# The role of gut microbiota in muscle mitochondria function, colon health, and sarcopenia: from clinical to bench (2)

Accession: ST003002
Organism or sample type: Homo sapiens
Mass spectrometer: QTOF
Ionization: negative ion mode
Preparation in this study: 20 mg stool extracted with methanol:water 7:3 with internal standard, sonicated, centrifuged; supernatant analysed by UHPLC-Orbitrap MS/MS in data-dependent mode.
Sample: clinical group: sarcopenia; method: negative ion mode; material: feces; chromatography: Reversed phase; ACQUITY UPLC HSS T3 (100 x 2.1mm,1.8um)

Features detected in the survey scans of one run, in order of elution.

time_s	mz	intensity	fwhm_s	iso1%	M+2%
196	307.123	4.5e2	4	-	-
196	413.100	3.1e2	4	-	-
196	377.123	1.2e3	3	-	-
196	391.103	6.0e2	4	-	-
196	310.104	3.9e2	13	-	-
196	241.107	3.1e2	6	-	-
197	243.081	9.9e2	3	-	-
197	203.092	4.0e2	2	-	-
197	312.119	3.7e2	2	-	-
197	521.175	3.0e2	2	-	-
197	137.061	1.1e3	4	-	-
197	333.061	9.2e2	29	-	-
197	317.067	4.4e2	3	-	-
197	253.074	3.8e2	6	-	-
198	215.092	5.5e2	7	-	-
198	334.096	5.0e2	2	-	-
198	135.045	4.4e2	2	-	-
198	330.203	3.8e2	4	-	-
198	217.108	1.3e3	3	-	-
198	331.045	8.8e2	6	-	-
198	325.093	6.0e2	3	-	-
198	192.958	4.7e2	27	-	-
198	455.103	4.2e2	6	-	-
198	394.077	3.7e2	3	-	-
198	243.896	2.5e2	6	-	-
199	195.933	4.0e2	11	-	-
199	158.847	3.6e2	5	-	-
199	457.938	3.4e2	3	-	-
200	981.016	3.4e2	45	-	-
200	405.120	6.3e2	4	-	-
201	385.917	9.2e2	2	-	-
201	115.077	5.8e2	2	-	-
201	93.035	5.5e2	3	-	-
201	351.938	3.9e2	2	-	-
201	222.077	1.3e3	4	-	-
201	387.914	8.6e2	2	-	-
201	349.941	6.4e2	2	-	-
201	311.881	6.1e2	2	-	-
202	313.878	5.7e2	2	-	-
202	321.061	5.2e2	2	-	-
202	277.129	4.7e2	6	-	-
202	165.020	3.8e2	17	-	-
202	345.107	8.0e2	3	-	-
202	423.976	6.7e2	2	-	-
202	277.072	3.9e2	3	-	-
202	189.858	3.3e2	14	-	-
203	257.129	7.6e2	3	-	-
203	385.899	6.3e2	2	-	-
203	459.952	5.7e2	2	-	-
203	362.108	5.4e2	3	-	-
203	461.950	4.9e2	3	-	-
203	531.170	1.1e3	6	30	-
203	179.071	7.2e2	3	-	-
203	383.902	6.3e2	2	-	-
203	179.841	3.8e2	50	-	-
203	369.118	3.2e2	2	-	-
204	184.098	8.1e2	3	-	-
204	335.125	7.3e2	3	-	-
204	59.015	7.2e2	4	-	-
204	459.994	4.9e2	2	-	-
204	321.007	4.8e2	2	-	-
204	172.098	4.7e2	3	-	-
204	161.061	4.2e2	3	-	-
205	383.206	1.2e3	3	-	-
205	405.118	7.5e2	3	-	-
205	204.070	6.6e2	3	-	-
205	243.132	6.2e2	3	-	-
205	89.025	6.1e2	2	-	-
205	421.962	5.4e2	2	-	-
205	220.846	3.2e2	10	-	-
205	203.833	2.9e2	5	-	-
206	372.214	5.7e2	5	-	-
206	145.862	3.8e2	9	-	-
206	419.097	3.2e2	2	-	-
206	301.118	2.7e2	4	-	-
206	131.071	7.0e2	4	-	-
206	425.102	6.1e2	3	-	-
206	170.884	5.0e2	94	-	-
206	393.893	3.0e2	16	-	-
207	331.083	1.2e3	3	-	-
207	394.113	9.6e2	3	-	-
207	429.085	4.3e2	3	-	-
207	367.099	4.3e2	8	-	-
207	325.137	5.0e2	3	-	-
207	469.113	4.0e2	3	-	-
208	230.140	5.9e2	2	-	-
208	323.162	4.9e2	2	-	-
208	391.154	4.7e2	2	-	-
208	243.898	2.8e2	4	-	-
208	177.845	3.8e2	19	-	-
208	117.020	3.7e2	33	-	-
209	483.113	4.7e2	6	-	-
209	171.102	3.2e2	5	-	-
209	269.104	2.9e2	3	-	-
209	232.975	2.5e2	6	-	-
209	158.847	3.6e2	4	-	-
209	983.990	3.2e2	28	-	-
210	241.108	3.9e2	5	-	-
210	141.018	2.8e2	3	-	-
210	374.123	1.4e3	3	21	-
210	373.176	7.8e2	3	-	-
210	544.243	7.6e2	3	-	-
210	217.108	6.9e2	5	-	-
210	172.098	4.9e2	2	-	-
211	184.097	7.2e2	3	-	-
211	369.118	5.4e2	3	-	-
211	645.253	4.5e2	3	-	-
211	80.966	4.3e2	9	-	-
211	288.087	3.3e2	2	-	-
211	349.092	3.2e2	2	-	-
211	237.080	1.3e3	12	-	-
211	405.962	8.2e2	2	-	-
211	369.985	8.2e2	2	-	-
211	659.269	6.9e2	3	-	-
211	265.107	6.4e2	2	-	-
211	201.113	6.1e2	41	-	-
211	371.217	4.2e2	2	-	-
212	144.045	1.2e3	3	-	-
212	367.988	9.7e2	3	-	-
212	403.964	8.3e2	3	-	-
212	350.892	8.0e2	3	-	-
212	131.038	6.3e2	3	-	-
212	225.113	5.8e2	3	-	-
212	352.888	5.7e2	2	-	-
212	128.051	5.4e2	2	-	-
212	355.186	4.2e2	3	-	-
212	369.202	3.9e2	2	-	-
213	165.056	8.6e2	12	-	-
213	369.166	5.3e2	11	-	-
213	339.111	4.8e2	5	-	-
213	419.098	4.4e2	8	-	-
213	127.077	4.3e2	3	-	-
213	323.116	4.3e2	4	-	-
213	215.092	1.3e3	3	-	-
213	227.129	8.5e2	3	-	-
214	325.139	4.2e2	2	-	-
214	341.873	1.1e3	3	-	-
214	287.925	4.7e2	24	-	-
214	245.047	4.1e2	2	-	-
214	403.137	3.9e2	2	-	-
214	119.037	3.8e2	12	-	-
215	339.876	1.1e3	3	-	-
215	244.043	8.2e2	3	-	-
215	343.869	4.2e2	2	-	-
215	503.278	3.0e2	3	-	-
215	323.901	7.3e2	4	-	-
215	279.015	6.2e2	2	-	-
215	247.155	4.5e2	5	-	-
215	158.847	3.1e2	3	-	-
215	463.133	2.9e2	3	-	-
216	321.146	1.1e3	8	-	-
216	446.011	7.8e2	4	-	-
216	448.008	6.7e2	4	-	-
216	348.105	4.1e2	2	-	-
216	348.165	7.1e2	4	-	-
216	187.098	5.3e2	3	-	-
217	119.053	1.4e3	21	-	-
217	199.098	4.7e2	54	-	-
217	384.934	4.3e2	19	-	-
217	361.093	2.7e2	4	-	-
217	363.113	4.8e2	2	-	-
217	402.154	3.5e2	4	-	-
217	89.007	3.2e2	4	-	-
217	197.903	3.1e2	10	-	-
218	343.103	1.0e3	7	-	-
218	389.123	3.9e2	3	-	-
218	121.029	6.5e2	4	-	-
218	195.933	3.4e2	6	-	-
218	160.811	2.8e2	3	-	-
219	269.951	4.8e2	19	-	-
219	224.826	3.6e2	39	-	-
219	136.077	6.9e2	5	-	-
219	247.119	6.5e2	5	-	-
219	443.109	4.2e2	2	-	-
219	220.845	3.7e2	7	-	-
219	145.862	3.6e2	15	-	-
219	305.154	3.0e2	2	-	-
220	407.133	1.3e3	4	-	-
220	359.136	1.1e3	2	-	-
220	261.161	9.4e2	3	-	-
220	386.156	7.5e2	6	-	-
220	470.129	5.8e2	2	-	-
220	393.893	4.1e2	30	-	-
220	165.056	3.9e2	3	-	-
220	331.117	3.2e2	2	-	-
220	99.082	5.2e2	45	-	-
220	598.355	4.5e2	2	-	-
220	421.144	3.7e2	4	-	-
221	323.080	4.5e2	3	-	-
221	345.147	3.7e2	3	-	-
221	189.858	2.9e2	6	-	-
222	218.082	5.8e2	2	-	-
222	392.099	4.2e2	7	-	-
223	365.972	1.0e3	2	-	-
223	403.946	6.5e2	2	-	-
223	417.118	6.4e2	6	-	-
223	367.969	6.2e2	3	-	-
223	401.950	5.8e2	3	-	-
223	177.020	3.8e2	2	-	-
223	983.991	3.1e2	12	-	-
